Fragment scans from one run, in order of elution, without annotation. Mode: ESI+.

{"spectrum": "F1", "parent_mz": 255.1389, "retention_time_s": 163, "peakList": {"154.0334": 27, "168.0504": 25, "169.0587": 31, "184.0479": 25, "184.0835": 22, "185.0807": 35, "186.0884": 47, "191.1159": 20, "197.0573": 40, "199.0611": 30, "200.0684": 80, "201.1125": 54, "212.0831": 34, "213.0412": 41, "213.0776": 54, "214.0864": 49, "227.0590": 52, "228.0671": 41, "229.0745": 26, "229.1103": 89, "241.0755": 100, "242.0839": 76}}

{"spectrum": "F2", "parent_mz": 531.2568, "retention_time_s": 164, "peakList": {"228.0666": 5, "229.0753": 7, "229.1103": 20, "230.1136": 4, "255.0943": 5, "257.1089": 100, "258.1118": 19}}

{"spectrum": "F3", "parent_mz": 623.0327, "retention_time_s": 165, "peakList": {"257.1078": 9, "289.9233": 5, "331.9407": 9, "333.9355": 4, "351.9476": 6, "393.9605": 18, "413.9687": 12, "415.9644": 12, "455.9808": 17, "457.9782": 5, "475.9875": 20, "477.9828": 32, "540.0035": 85, "541.0079": 9, "558.0142": 30, "623.0322": 100}}

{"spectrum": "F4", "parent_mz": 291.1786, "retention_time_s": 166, "peakList": {"91.0106": 5, "93.0265": 5, "105.0297": 6, "109.0617": 12, "111.0404": 5, "119.0474": 5, "121.0278": 9, "123.0434": 32, "131.0496": 7, "133.0658": 6, "135.0452": 18, "151.0430": 100, "152.0450": 9, "175.0821": 5, "189.0999": 33, "196.0484": 6, "207.1125": 22, "210.0670": 9, "211.0747": 7, "227.0860": 5, "264.0591": 6, "273.1298": 9}}

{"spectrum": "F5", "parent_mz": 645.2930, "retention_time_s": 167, "peakList": {"313.1034": 20, "341.1004": 10, "373.1288": 100, "374.1321": 24}}

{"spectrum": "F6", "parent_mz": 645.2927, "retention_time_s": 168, "peakList": {"313.1039": 12, "341.0999": 8, "373.1288": 100, "374.1324": 26}}

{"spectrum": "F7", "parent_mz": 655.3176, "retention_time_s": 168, "peakList": {"89.0167": 10, "109.0618": 5, "121.0270": 8, "122.0331": 11, "133.0498": 22, "145.0667": 5, "149.0628": 8, "161.0671": 5, "173.0653": 6, "177.0855": 8, "181.0938": 7, "209.0916": 41, "210.0968": 8, "273.1677": 6, "291.1797": 12, "347.1720": 7, "445.1838": 11, "447.1977": 56, "448.2007": 17, "652.3510": 5, "653.3118": 6, "653.4097": 100}}

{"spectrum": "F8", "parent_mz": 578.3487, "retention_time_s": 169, "peakList": {"86.0528": 5, "86.9992": 6, "89.0152": 10, "104.0668": 7, "119.0480": 5, "122.0346": 5, "133.0502": 10, "135.0449": 8, "147.0474": 7, "161.0639": 7, "184.0456": 100, "185.0495": 6, "187.0826": 5, "191.0773": 5, "200.0667": 6, "231.1161": 5, "245.1332": 6, "289.1612": 5, "507.3116": 9, "535.2837": 10, "551.2772": 6, "560.3308": 12}}

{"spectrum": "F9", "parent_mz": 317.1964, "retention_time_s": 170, "peakList": {"105.0295": 65, "119.0472": 55, "121.0637": 60, "129.0344": 42, "131.0497": 79, "133.0648": 43, "135.0453": 42, "142.0442": 46, "143.0513": 82, "145.0673": 100, "155.0533": 65, "156.0611": 47, "157.0697": 81, "159.0850": 55, "169.0711": 96, "171.0865": 56, "173.1020": 56, "183.0886": 65, "195.0897": 46, "197.1069": 56, "211.1230": 42, "229.1111": 47}}

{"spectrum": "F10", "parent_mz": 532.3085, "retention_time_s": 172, "peakList": {"87.0004": 12, "89.0159": 32, "102.9974": 24, "133.0282": 16, "133.0500": 44, "135.0451": 16, "161.0646": 100, "184.0458": 15, "187.0840": 16, "205.0972": 29, "213.1028": 29, "231.1156": 31, "233.1309": 27, "245.1328": 30, "259.1123": 27, "277.1620": 28, "289.1652": 14, "303.1431": 23, "355.2018": 25, "493.2727": 80, "497.2707": 26, "507.2512": 13}}

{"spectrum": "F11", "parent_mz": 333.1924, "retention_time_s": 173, "peakList": {"91.0106": 22, "105.0296": 22, "107.0453": 22, "119.0476": 38, "121.0636": 43, "131.0494": 34, "135.0454": 31, "145.0676": 30, "147.0474": 100, "149.0630": 36, "151.0428": 97, "159.0492": 25, "159.0852": 20, "167.0762": 19, "173.1031": 39, "175.0465": 43, "175.0826": 21, "189.0999": 34, "201.1011": 41, "215.1190": 28, "217.0990": 20, "233.1319": 54}}

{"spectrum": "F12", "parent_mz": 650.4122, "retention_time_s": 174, "peakList": {"89.0158": 39, "133.0300": 19, "133.0503": 70, "161.0652": 74, "162.0686": 9, "177.0831": 29, "187.0846": 17, "205.0973": 18, "227.1205": 12, "245.1325": 100, "246.1362": 14, "249.1282": 10, "271.1492": 13, "289.1628": 65, "290.1661": 11, "307.1757": 16, "333.1933": 18, "615.3748": 40, "616.3771": 13, "625.3580": 24, "633.3835": 10, "650.4115": 10}}

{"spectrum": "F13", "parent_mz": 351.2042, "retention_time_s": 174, "peakList": {"91.0112": 8, "95.0068": 6, "105.0291": 26, "107.0452": 22, "109.0614": 100, "110.0643": 9, "119.0478": 11, "131.0496": 6, "133.0296": 35, "133.0665": 10, "135.0459": 25, "137.0620": 17, "149.0638": 15, "151.0435": 23, "159.0505": 6, "159.0849": 5, "161.0287": 64, "162.0328": 8, "175.0464": 11, "177.0625": 9, "179.0415": 13, "179.0770": 5}}

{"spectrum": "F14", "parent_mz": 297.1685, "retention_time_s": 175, "peakList": {"91.0107": 30, "105.0292": 43, "107.0456": 27, "119.0474": 32, "131.0495": 66, "133.0659": 51, "141.0360": 35, "143.0512": 39, "145.0672": 27, "155.0534": 25, "156.0615": 61, "157.0688": 44, "159.0491": 100, "171.0873": 46, "181.0724": 25, "183.0883": 85, "195.0897": 29, "197.1062": 35, "198.1130": 29, "207.0914": 44, "215.1190": 51, "222.1158": 29}}

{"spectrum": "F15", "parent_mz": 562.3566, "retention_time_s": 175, "peakList": {"89.0156": 10, "129.0548": 100, "130.0583": 11, "133.0290": 17, "133.0503": 13, "159.0491": 5, "161.0651": 24, "162.0691": 5, "173.0664": 5, "177.0829": 6, "185.0683": 4, "187.0853": 6, "205.0967": 9, "215.1201": 4, "227.1204": 8, "245.1330": 17, "271.1513": 6, "289.1620": 17, "290.1671": 5, "527.3239": 8, "537.3004": 16}}

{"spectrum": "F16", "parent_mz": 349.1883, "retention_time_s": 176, "peakList": {"91.0101": 24, "93.0270": 18, "105.0287": 31, "107.0452": 37, "109.0612": 100, "119.0469": 36, "133.0292": 43, "133.0657": 25, "135.0457": 50, "137.0598": 21, "145.0674": 22, "147.0478": 21, "149.0639": 41, "151.0425": 36, "157.0700": 18, "159.0478": 18, "161.0287": 79, "161.0645": 29, "163.0436": 24, "175.0449": 18, "347.1708": 32, "349.1862": 34}}

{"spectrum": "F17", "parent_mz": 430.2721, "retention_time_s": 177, "peakList": {"89.0151": 13, "97.0589": 28, "121.0273": 42, "133.0512": 15, "143.0729": 100, "151.0425": 18, "161.0647": 96, "165.0606": 16, "187.0840": 34, "189.0639": 45, "207.1127": 15, "212.0956": 17, "227.1199": 77, "245.1326": 79, "263.1468": 13, "271.1494": 18, "289.1632": 58, "290.1663": 17, "307.1757": 27, "333.1925": 20, "395.2329": 65, "396.2361": 16}}

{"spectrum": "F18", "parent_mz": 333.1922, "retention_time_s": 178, "peakList": {"91.0105": 33, "105.0299": 37, "107.0451": 48, "109.0611": 81, "119.0483": 45, "121.0638": 31, "123.0428": 34, "131.0495": 36, "133.0657": 59, "135.0451": 44, "137.0616": 32, "145.0673": 46, "147.0462": 27, "149.0634": 30, "151.0424": 84, "157.0694": 48, "159.0484": 29, "159.0867": 27, "161.0673": 33, "185.1022": 26, "203.0826": 100, "331.1824": 27}}

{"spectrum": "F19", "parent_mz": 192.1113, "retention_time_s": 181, "peakList": {"91.0106": 36, "92.0144": 4, "107.0079": 4, "109.0246": 14, "110.0268": 6, "119.0119": 100, "120.0148": 8, "192.1114": 4}}

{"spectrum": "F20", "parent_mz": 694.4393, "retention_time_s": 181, "peakList": {"86.9990": 41, "89.0159": 44, "133.0502": 99, "149.0638": 32, "161.0648": 64, "165.0604": 25, "177.0836": 33, "187.0851": 29, "207.1135": 27, "245.1332": 86, "271.1484": 27, "289.1619": 100, "290.1653": 32, "333.1933": 47, "347.1702": 32, "351.2016": 25, "377.2201": 35, "391.1953": 33, "421.2498": 25, "659.4050": 62, "691.4257": 53, "692.4226": 27}}

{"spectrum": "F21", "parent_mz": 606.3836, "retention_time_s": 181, "peakList": {"87.0004": 14, "89.0161": 32, "121.0286": 17, "133.0301": 15, "133.0503": 58, "143.0734": 14, "147.0499": 16, "161.0651": 56, "177.0851": 16, "219.1156": 14, "227.1206": 40, "245.1316": 87, "246.1373": 26, "271.1472": 14, "289.1625": 100, "290.1673": 18, "307.1795": 17, "311.0858": 17, "333.1977": 18, "351.2025": 13, "377.2206": 29, "571.3486": 46}}

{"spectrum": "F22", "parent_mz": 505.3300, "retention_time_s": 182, "peakList": {"89.0162": 15, "111.0774": 13, "119.0478": 6, "121.0267": 34, "129.0912": 7, "133.0284": 10, "133.0503": 24, "147.0474": 10, "161.0653": 17, "165.0608": 19, "175.0823": 22, "177.0839": 9, "201.1004": 6, "209.0919": 6, "219.1143": 5, "231.1513": 18, "275.1842": 18, "359.1935": 7, "360.2017": 5, "399.2323": 5, "503.3152": 100, "505.3298": 85}}

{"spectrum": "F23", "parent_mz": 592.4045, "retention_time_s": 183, "peakList": {"89.0158": 41, "102.9972": 19, "111.0774": 19, "121.0267": 65, "129.0899": 23, "133.0292": 32, "133.0506": 100, "147.0474": 16, "161.0654": 62, "165.0607": 61, "175.0827": 67, "177.0837": 42, "205.0974": 24, "209.0936": 14, "231.1525": 43, "257.1716": 13, "275.1832": 51, "276.1870": 14, "279.0983": 13, "335.1707": 14, "447.2482": 15, "487.2845": 21}}

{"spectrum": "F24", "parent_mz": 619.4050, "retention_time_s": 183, "peakList": {"89.0162": 4, "121.0273": 8, "133.0507": 10, "161.0645": 6, "165.0591": 4, "175.0798": 6, "289.9257": 5, "290.9112": 5, "291.9220": 4, "331.9417": 10, "351.9458": 8, "353.9423": 4, "393.9624": 18, "413.9691": 12, "415.9639": 13, "455.9809": 18, "457.9763": 9, "475.9895": 20, "477.9840": 39, "540.0029": 100, "541.0062": 7, "558.0141": 33}}

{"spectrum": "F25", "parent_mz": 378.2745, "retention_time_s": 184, "peakList": {"142.0516": 4, "160.0654": 11, "178.0788": 100, "179.0824": 9, "196.0916": 95, "197.0947": 9, "214.1920": 9, "360.2635": 41, "361.2672": 10, "378.2740": 6}}

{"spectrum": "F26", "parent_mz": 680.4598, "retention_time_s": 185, "peakList": {"89.0158": 37, "121.0276": 13, "133.0300": 29, "133.0503": 100, "147.0472": 21, "161.0651": 38, "175.0823": 83, "177.0835": 58, "201.1016": 21, "205.0972": 16, "219.1142": 75, "220.1176": 11, "221.1160": 15, "231.1530": 16, "263.1445": 27, "275.1824": 22, "307.1753": 12, "575.3417": 25, "589.3585": 50, "590.3610": 18, "645.4244": 16, "680.4603": 47}}

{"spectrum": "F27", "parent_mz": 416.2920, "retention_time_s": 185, "peakList": {"89.0159": 33, "102.9984": 41, "105.0287": 23, "109.0610": 23, "121.0271": 22, "133.0292": 53, "133.0514": 24, "135.0455": 36, "145.0682": 16, "147.0469": 33, "147.0825": 14, "149.0632": 24, "151.0422": 32, "161.0641": 59, "165.0622": 18, "175.0825": 100, "176.0872": 17, "187.0832": 16, "189.1008": 17, "219.1144": 25, "311.1692": 42, "325.1867": 58}}

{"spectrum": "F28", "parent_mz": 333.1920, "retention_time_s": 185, "peakList": {"93.0268": 9, "105.0291": 20, "107.0454": 28, "109.0244": 9, "109.0606": 9, "117.0312": 9, "119.0478": 10, "123.0435": 16, "125.0593": 8, "131.0498": 10, "133.0666": 13, "135.0450": 50, "143.0527": 8, "147.0488": 8, "151.0433": 100, "152.0458": 10, "153.0593": 11, "157.0713": 9, "163.0805": 8, "175.0832": 8, "189.1000": 22, "207.1122": 9}}

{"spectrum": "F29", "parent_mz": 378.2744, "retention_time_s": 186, "peakList": {"142.0522": 6, "160.0658": 10, "178.0788": 100, "179.0827": 8, "196.0915": 91, "197.0949": 8, "214.1924": 7, "360.2630": 38, "361.2666": 8, "378.2741": 5}}

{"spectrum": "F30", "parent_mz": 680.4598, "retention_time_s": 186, "peakList": {"89.0158": 49, "131.0346": 14, "133.0294": 33, "133.0504": 100, "147.0471": 17, "161.0651": 42, "175.0824": 89, "176.0862": 11, "177.0835": 50, "201.1013": 24, "205.0960": 23, "219.1142": 84, "220.1181": 12, "221.1182": 11, "245.1332": 10, "249.1291": 10, "263.1450": 26, "275.1828": 13, "575.3426": 15, "589.3580": 32, "590.3608": 11, "680.4598": 28}}

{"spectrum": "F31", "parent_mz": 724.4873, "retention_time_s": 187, "peakList": {"86.9993": 16, "89.0156": 51, "131.0338": 13, "133.0301": 23, "133.0503": 100, "134.0535": 11, "161.0650": 35, "173.0650": 12, "175.0825": 79, "177.0842": 56, "201.1015": 19, "205.0977": 16, "219.1143": 55, "220.1174": 12, "221.1178": 13, "263.1446": 25, "275.1835": 17, "409.1531": 13, "492.0948": 22, "619.3723": 13, "633.3846": 27, "724.4886": 35}}

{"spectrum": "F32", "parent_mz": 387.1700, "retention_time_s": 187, "peakList": {"79.0069": 5, "91.0110": 5, "93.0263": 15, "105.0293": 100, "106.0324": 11, "119.0113": 9, "119.0471": 6, "121.0276": 20, "121.0629": 6, "123.0430": 5, "123.0786": 7, "129.0204": 5, "149.1022": 5, "151.0430": 7, "161.0620": 7, "165.0610": 5, "189.1366": 5, "268.2516": 6, "271.0615": 4, "367.2332": 15, "368.2309": 6, "385.2443": 20}}

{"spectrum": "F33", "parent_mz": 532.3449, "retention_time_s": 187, "peakList": {"89.0157": 36, "133.0500": 41, "147.0472": 100, "148.0510": 13, "149.0616": 20, "159.0498": 11, "173.0661": 11, "175.0821": 6, "177.0623": 34, "191.0798": 65, "192.0834": 10, "193.0954": 7, "203.0806": 5, "215.1187": 11, "221.0940": 12, "233.1311": 86, "234.1350": 14, "235.1095": 6, "259.1513": 8, "277.1620": 70, "278.1646": 13, "515.3205": 11}}

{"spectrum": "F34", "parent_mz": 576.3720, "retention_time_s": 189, "peakList": {"89.0155": 63, "109.0613": 28, "111.0422": 19, "125.0583": 19, "133.0504": 70, "147.0466": 35, "159.0474": 19, "161.0647": 24, "173.0661": 19, "187.0841": 46, "191.0811": 33, "207.1112": 20, "209.0944": 27, "229.1383": 44, "233.1289": 48, "263.1441": 40, "267.1375": 22, "277.1576": 20, "311.1723": 25, "333.1530": 100, "334.1549": 23, "503.3169": 20}}

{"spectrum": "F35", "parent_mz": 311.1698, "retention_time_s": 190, "peakList": {"107.0094": 8, "111.0052": 9, "119.0469": 10, "121.0636": 8, "123.0441": 6, "135.0458": 39, "137.0596": 6, "145.0672": 7, "147.0471": 22, "148.9902": 15, "149.0618": 8, "153.0225": 24, "163.0813": 6, "167.0756": 9, "173.0667": 15, "191.0807": 24, "209.0922": 100, "210.0953": 7, "223.1086": 19, "237.0894": 14, "263.1445": 12, "265.1600": 7}}

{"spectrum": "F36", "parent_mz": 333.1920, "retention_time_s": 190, "peakList": {"98.9425": 96, "107.0446": 7, "116.9570": 8, "123.0433": 13, "135.0451": 6, "149.0635": 5, "151.0429": 100, "152.0468": 9, "175.0826": 5, "189.0996": 14, "190.1077": 6, "207.1132": 8, "259.1129": 5, "331.1769": 5, "333.1911": 5}}

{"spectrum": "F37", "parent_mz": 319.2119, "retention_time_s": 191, "peakList": {"93.0265": 23, "95.0063": 12, "105.0282": 9, "107.0458": 9, "109.0617": 12, "119.0464": 10, "121.0636": 16, "123.0432": 28, "131.0501": 10, "133.0658": 11, "135.0451": 9, "143.0527": 12, "145.0675": 16, "151.0430": 100, "152.0447": 12, "157.0696": 11, "159.0861": 13, "171.0871": 13, "173.1026": 8, "175.0814": 12, "189.0998": 23, "207.1123": 32}}

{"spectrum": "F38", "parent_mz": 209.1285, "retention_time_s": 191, "peakList": {"91.0104": 10, "107.0474": 14, "109.0262": 10, "123.0084": 19, "123.0435": 15, "135.0468": 14, "136.0494": 13, "137.0242": 20, "138.0335": 11, "139.0419": 13, "148.0814": 20, "149.0642": 13, "151.0421": 40, "152.0513": 12, "155.0756": 12, "167.0747": 10, "178.0906": 11, "179.0784": 71, "192.1101": 30, "193.0952": 55, "194.1021": 46, "209.1284": 100}}

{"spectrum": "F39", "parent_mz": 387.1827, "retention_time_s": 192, "peakList": {"83.0042": 5, "98.9424": 4, "147.0833": 4, "174.9862": 100, "175.9900": 6, "192.9993": 10, "227.0242": 6, "231.0563": 12, "275.0507": 16, "331.1170": 46, "332.1204": 9}}

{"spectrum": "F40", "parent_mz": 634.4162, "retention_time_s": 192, "peakList": {"86.9999": 27, "89.0151": 45, "133.0506": 100, "149.0632": 30, "161.0647": 43, "163.0826": 31, "165.0582": 28, "167.0773": 23, "173.0655": 42, "177.0827": 38, "191.0785": 36, "205.0950": 70, "207.1129": 26, "217.0972": 36, "219.1117": 26, "221.1290": 55, "235.1116": 55, "237.1299": 25, "247.1470": 34, "291.1777": 89, "563.3775": 26, "634.4221": 34}}

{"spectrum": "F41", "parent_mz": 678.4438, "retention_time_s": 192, "peakList": {"86.9998": 27, "89.0155": 78, "133.0497": 100, "161.0651": 59, "173.0664": 40, "175.0822": 24, "177.0855": 46, "205.0956": 27, "207.1134": 25, "219.1140": 38, "221.1266": 31, "247.1486": 29, "291.1761": 78, "331.1179": 25, "333.1896": 24, "335.2067": 89, "337.2209": 36, "365.1365": 73, "369.1416": 36, "661.4210": 24, "675.3391": 34, "678.4517": 32}}

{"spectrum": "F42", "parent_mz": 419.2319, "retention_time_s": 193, "peakList": {"91.0105": 6, "105.0291": 16, "109.0609": 19, "117.0302": 6, "119.0471": 20, "120.0515": 5, "130.0417": 6, "143.0521": 5, "145.0315": 6, "145.0676": 100, "146.0710": 13, "147.0836": 9, "151.0444": 6, "158.0407": 6, "159.0484": 14, "163.0817": 5, "173.0670": 22, "191.0797": 17, "201.1014": 14, "229.0998": 11, "416.3017": 7, "419.2315": 16}}

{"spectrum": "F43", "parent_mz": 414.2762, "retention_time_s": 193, "peakList": {"91.0113": 4, "105.0291": 4, "107.0453": 11, "109.0615": 6, "119.0475": 100, "120.0511": 10, "135.0452": 20, "145.0675": 19, "173.0659": 6}}

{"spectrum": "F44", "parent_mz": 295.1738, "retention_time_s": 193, "peakList": {"84.9838": 17, "95.0425": 17, "100.9814": 49, "105.0290": 17, "107.0457": 17, "119.0481": 38, "121.0634": 26, "123.0065": 19, "133.0655": 82, "137.0252": 58, "139.0764": 29, "147.0839": 37, "151.0791": 24, "157.0696": 24, "160.0582": 18, "161.0656": 31, "165.0238": 58, "175.0836": 100, "179.0769": 26, "193.0952": 92, "203.0835": 16, "221.0948": 76}}

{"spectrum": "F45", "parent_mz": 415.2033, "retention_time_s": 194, "peakList": {"91.0106": 5, "105.0301": 5, "107.0456": 12, "109.0622": 5, "119.0475": 100, "120.0503": 11, "135.0450": 18, "145.0682": 7}}

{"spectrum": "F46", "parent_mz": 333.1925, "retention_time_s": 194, "peakList": {"107.0453": 6, "123.0430": 13, "135.0452": 7, "151.0427": 100, "152.0468": 8, "175.0826": 7, "189.0995": 16, "190.1070": 6, "207.1127": 9, "259.1126": 5}}

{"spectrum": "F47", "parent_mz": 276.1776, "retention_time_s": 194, "peakList": {"136.0405": 49, "137.0448": 4, "164.0397": 100, "165.0433": 8, "220.1100": 44, "221.1127": 6, "276.1780": 10}}

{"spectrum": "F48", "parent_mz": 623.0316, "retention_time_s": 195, "peakList": {"220.1085": 5, "276.1781": 5, "287.9307": 4, "289.1622": 9, "289.9255": 6, "331.9403": 9, "333.9332": 4, "351.9451": 5, "373.9517": 4, "393.9614": 20, "413.9688": 8, "415.9648": 14, "455.9800": 14, "457.9785": 5, "475.9886": 18, "477.9844": 33, "540.0032": 89, "541.0056": 12, "558.0135": 28, "620.4072": 6, "621.4134": 14, "623.0321": 100}}

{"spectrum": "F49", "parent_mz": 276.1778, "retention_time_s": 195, "peakList": {"105.0288": 5, "136.0408": 58, "164.0398": 100, "165.0429": 7, "203.0609": 16, "217.1348": 6, "220.1097": 34, "230.0743": 30, "276.1794": 8}}

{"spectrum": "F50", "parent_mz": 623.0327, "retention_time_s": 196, "peakList": {"287.9311": 4, "289.1631": 11, "331.9395": 9, "351.9479": 8, "367.1171": 5, "393.9614": 18, "413.9681": 12, "415.9663": 11, "455.9805": 16, "457.9775": 5, "475.9880": 21, "477.9836": 32, "478.9805": 4, "540.0034": 92, "541.0056": 13, "558.0150": 32, "559.0184": 5, "621.4169": 7, "623.0326": 100}}

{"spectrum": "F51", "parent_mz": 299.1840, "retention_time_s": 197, "peakList": {"95.0431": 65, "105.0289": 88, "119.0486": 74, "121.0644": 100, "129.0333": 51, "131.0499": 54, "133.0645": 82, "143.0517": 62, "145.0669": 80, "147.0845": 53, "155.0527": 86, "156.0605": 46, "157.0693": 98, "158.1579": 53, "159.0843": 61, "169.0679": 62, "171.0869": 51, "182.0805": 58, "183.0896": 93, "186.1934": 47, "197.1053": 56, "271.1501": 70}}

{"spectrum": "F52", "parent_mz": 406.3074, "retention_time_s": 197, "peakList": {"142.0517": 5, "160.0654": 10, "178.0788": 98, "179.0822": 9, "196.0916": 100, "197.0950": 6, "242.2271": 6, "388.2959": 53, "389.2989": 12, "406.3075": 9}}

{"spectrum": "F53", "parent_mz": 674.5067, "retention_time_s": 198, "peakList": {"58.9991": 24, "86.9987": 31, "104.9921": 23, "117.0523": 100, "133.0503": 26, "137.0637": 27, "175.1040": 60, "203.0826": 23, "229.1344": 33, "233.1501": 42, "276.1777": 30, "277.1769": 23, "317.1570": 51, "329.1942": 44, "335.2065": 61, "337.2215": 35, "345.1928": 30, "346.1197": 71, "348.1171": 28, "365.1409": 43, "379.2493": 22, "381.1335": 35}}

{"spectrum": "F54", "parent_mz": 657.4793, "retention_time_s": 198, "peakList": {"89.0152": 14, "117.0532": 20, "133.0497": 21, "155.0390": 13, "175.1034": 11, "177.0861": 12, "203.0829": 14, "276.1785": 22, "295.2104": 12, "311.1461": 100, "312.1550": 17, "317.1592": 96, "329.1571": 24, "332.1259": 36, "334.1241": 15, "335.2055": 25, "346.1199": 51, "348.1192": 17, "363.2010": 20, "365.1909": 13, "365.2217": 13, "655.3676": 22}}

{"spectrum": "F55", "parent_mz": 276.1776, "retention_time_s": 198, "peakList": {"105.0294": 6, "119.0475": 6, "131.0497": 5, "133.0656": 19, "146.0396": 7, "147.0837": 8, "149.0631": 7, "157.0695": 4, "159.0493": 7, "159.0857": 8, "161.0652": 100, "162.0686": 10, "171.0868": 5, "173.1033": 5, "175.0824": 11, "189.1000": 6, "189.1368": 10, "217.1349": 20, "234.1633": 18}}

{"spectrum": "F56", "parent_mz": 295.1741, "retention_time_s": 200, "peakList": {"84.9824": 22, "91.0099": 22, "105.0305": 19, "107.0445": 22, "109.0243": 18, "119.0475": 64, "121.0629": 31, "133.0284": 24, "133.0658": 98, "135.0822": 27, "145.0670": 19, "147.0831": 100, "151.0787": 20, "161.0661": 21, "161.1020": 21, "163.0829": 24, "165.0614": 20, "175.0830": 27, "179.0782": 22, "193.0960": 31, "207.1127": 19, "209.0930": 42}}

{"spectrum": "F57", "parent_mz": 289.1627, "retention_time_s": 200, "peakList": {"117.0334": 4, "145.0687": 9, "171.0882": 15, "172.0900": 4, "173.0671": 12, "173.1023": 5, "185.1046": 5, "186.1109": 7, "187.1171": 4, "199.0863": 6, "200.1310": 6, "201.0661": 9, "213.1035": 9, "214.1109": 27, "215.1168": 4, "228.1287": 9, "243.1528": 100, "244.1553": 21, "271.1496": 19}}

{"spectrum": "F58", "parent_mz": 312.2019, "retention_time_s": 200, "peakList": {"91.0113": 10, "93.0273": 8, "95.0421": 18, "104.9945": 8, "107.0454": 14, "109.0610": 8, "115.0153": 36, "119.0462": 10, "121.0627": 14, "123.0432": 9, "133.0659": 16, "147.0830": 13, "149.0985": 9, "151.0793": 8, "178.0471": 14, "193.0741": 36, "209.0911": 10, "223.0406": 10, "225.0186": 100, "226.9995": 11, "295.2078": 9, "299.0438": 12}}

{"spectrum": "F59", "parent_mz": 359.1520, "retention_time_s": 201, "peakList": {"91.0108": 15, "104.9940": 23, "105.0291": 100, "106.0320": 9, "191.0583": 11, "202.0519": 12, "203.0590": 17, "204.0672": 17, "205.0731": 10, "215.0615": 10, "217.0767": 48, "218.0485": 27, "219.0549": 21, "219.0933": 14, "232.0657": 20, "245.0751": 54, "246.0793": 13, "280.1078": 15, "281.1136": 27, "295.1335": 14, "323.1291": 36, "324.1313": 9}}

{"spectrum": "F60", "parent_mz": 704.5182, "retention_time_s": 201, "peakList": {"89.0158": 31, "99.0019": 14, "109.0626": 12, "133.0510": 100, "153.0586": 14, "177.0815": 30, "178.0868": 11, "184.0435": 13, "327.1989": 12, "335.2070": 27, "349.2281": 11, "350.1888": 10, "351.2032": 12, "365.2145": 13, "375.2374": 10, "381.1350": 19, "391.2319": 11, "393.2155": 14, "394.2507": 10, "397.1304": 13, "400.1364": 11, "702.4188": 11}}

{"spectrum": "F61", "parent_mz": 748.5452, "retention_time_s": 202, "peakList": {"89.0159": 57, "115.0374": 48, "131.0335": 70, "133.0508": 100, "163.0800": 40, "177.0885": 29, "189.0815": 32, "296.2771": 68, "297.2794": 28, "335.2050": 89, "349.1512": 29, "353.2058": 28, "379.2698": 37, "395.2594": 30, "399.3473": 34, "407.2697": 34, "421.3321": 64, "437.1790": 33, "437.2521": 36, "679.4520": 28, "745.4101": 29, "748.5425": 36}}

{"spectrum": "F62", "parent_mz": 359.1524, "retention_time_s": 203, "peakList": {"91.0109": 8, "104.9937": 9, "105.0293": 100, "106.0328": 11, "191.0593": 17, "193.0736": 7, "203.0585": 9, "204.0679": 14, "217.0769": 29, "218.0492": 25, "219.0558": 24, "219.0929": 16, "231.0585": 7, "232.0657": 21, "245.0753": 82, "246.0787": 14, "280.1057": 11, "281.1152": 19, "295.1313": 17, "305.1174": 17, "323.1286": 33, "324.1319": 9}}

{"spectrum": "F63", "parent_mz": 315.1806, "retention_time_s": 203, "peakList": {"131.0498": 7, "145.0312": 8, "147.0469": 7, "157.0328": 6, "171.0507": 15, "173.0679": 5, "187.0843": 100, "188.0878": 14, "199.0854": 17, "209.1067": 6, "213.1033": 15, "227.1200": 8, "315.1809": 11}}

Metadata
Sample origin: Pseudo-nitzschia multistriata
Mass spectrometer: impact HD
Preparation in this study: Cells dried and extracted with methanol; supernatants extracted by C18 solid phase extraction and eluted with methanol. UPLC Kinetex C18 column, Bruker Maxis Impact Q-TOF, ESI positive mode.
Study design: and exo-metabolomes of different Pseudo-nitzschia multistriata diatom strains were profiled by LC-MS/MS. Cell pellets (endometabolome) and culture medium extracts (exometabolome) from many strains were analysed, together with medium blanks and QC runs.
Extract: methanol; C18 solid phase extraction
Material: culture supernatant (exometabolome)
Title: Pseudo-nitzschia multistriata
